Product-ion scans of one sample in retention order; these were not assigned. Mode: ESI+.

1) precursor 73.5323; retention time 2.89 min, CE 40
72.0284 : 14
71.5302 : 17
71.0296 : 100
63.0232 : 5
62.9903 : 3
62.5251 : 9
62.0243 : 43
61.0108 : 12
57.0339 : 3
56.0576 : 3
56.0500 : 8
55.0548 : 31
55.0182 : 2
50.5169 : 2

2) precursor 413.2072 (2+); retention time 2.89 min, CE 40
404.1577 : 10
305.1676 : 18
281.0996 : 18
276.6596 : 18
255.1425 : 12
199.0712 : 11
181.0612 : 11
156.0767 : 49
155.0807 : 16
136.0600 : 17
129.1019 : 13
127.0867 : 13
126.0544 : 14
110.0710 : 28
102.0549 : 15
86.0966 : 18
84.0808 : 17
84.0448 : 25
72.0813 : 14
70.0655 : 100
64.7851 : 8
62.0710 : 7

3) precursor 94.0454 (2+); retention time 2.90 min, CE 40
100.0246 : 7
82.5373 : 2
82.0141 : 7
80.0347 : 4
72.0282 : 13
71.5303 : 17
71.0295 : 100
67.0549 : 2
63.0231 : 6
62.5249 : 7
62.0243 : 45

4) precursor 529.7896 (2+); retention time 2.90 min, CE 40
912.4995 : 9
670.3970 : 9
529.7864 : 79
521.2810 : 10
520.7839 : 10
473.7492 : 23
473.2478 : 75
258.1094 : 21
241.0818 : 11
211.1439 : 15
199.1080 : 9
183.1495 : 14
171.1135 : 15
147.0758 : 69
130.0498 : 71
129.1020 : 41
129.0674 : 9
102.0553 : 18
101.0714 : 9
86.0969 : 100
84.0812 : 50
84.0447 : 80

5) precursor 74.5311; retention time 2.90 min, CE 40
72.0283 : 98
71.5303 : 100
63.0231 : 34
63.0075 : 10
62.8681 : 10
62.5246 : 45
58.0293 : 16
57.0338 : 63
56.9653 : 27
56.0498 : 35

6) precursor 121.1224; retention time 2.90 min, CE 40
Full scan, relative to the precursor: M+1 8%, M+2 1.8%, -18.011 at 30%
107.0729 : 61
105.0702 : 37
104.0574 : 99
93.0703 : 100
91.0544 : 67
79.0553 : 41
65.0384 : 33

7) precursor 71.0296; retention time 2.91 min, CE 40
71.0295 : 100
62.0244 : 42
61.9102 : 4
57.0578 : 27
55.0548 : 90
53.0394 : 5
53.0024 : 7
50.0393 : 5

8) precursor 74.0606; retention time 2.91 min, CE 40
74.0604 : 100
72.0280 : 9
71.5302 : 10
71.0295 : 61
63.0228 : 1
62.5250 : 4
62.0243 : 24
58.0292 : 2
57.0340 : 5
56.0499 : 4

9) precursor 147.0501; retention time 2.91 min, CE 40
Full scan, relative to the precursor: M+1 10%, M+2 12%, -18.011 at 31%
138.1762 : 36
119.0665 : 44
119.0498 : 50
105.0033 : 97
91.0548 : 45
86.9931 : 100
68.9827 : 81

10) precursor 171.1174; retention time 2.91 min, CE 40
149.0488 : 7
148.0514 : 12
130.0170 : 21
129.0201 : 24
128.0194 : 6
126.1153 : 8
125.1120 : 100
124.1058 : 18
112.0058 : 8
111.0101 : 9
107.0007 : 31
106.0044 : 33
105.0033 : 14
101.0253 : 8
88.9904 : 39
87.9939 : 43
86.9931 : 20
84.0116 : 8
83.0150 : 7
70.9801 : 29
69.9834 : 26
68.9827 : 12

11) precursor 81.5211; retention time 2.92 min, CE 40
79.0546 : 10
71.0295 : 100
62.0243 : 50
56.9654 : 2
53.0391 : 3

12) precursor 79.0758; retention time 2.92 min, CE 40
77.0389 : 21
63.9982 : 28
61.0111 : 10
60.9872 : 10
56.9653 : 17
53.0392 : 100
53.0026 : 18
51.0236 : 9

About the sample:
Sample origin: Homo sapiens
MS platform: Thermo Orbitrap Exploris 120
Method: positive ion mode, C18
Material: whole blood
Sample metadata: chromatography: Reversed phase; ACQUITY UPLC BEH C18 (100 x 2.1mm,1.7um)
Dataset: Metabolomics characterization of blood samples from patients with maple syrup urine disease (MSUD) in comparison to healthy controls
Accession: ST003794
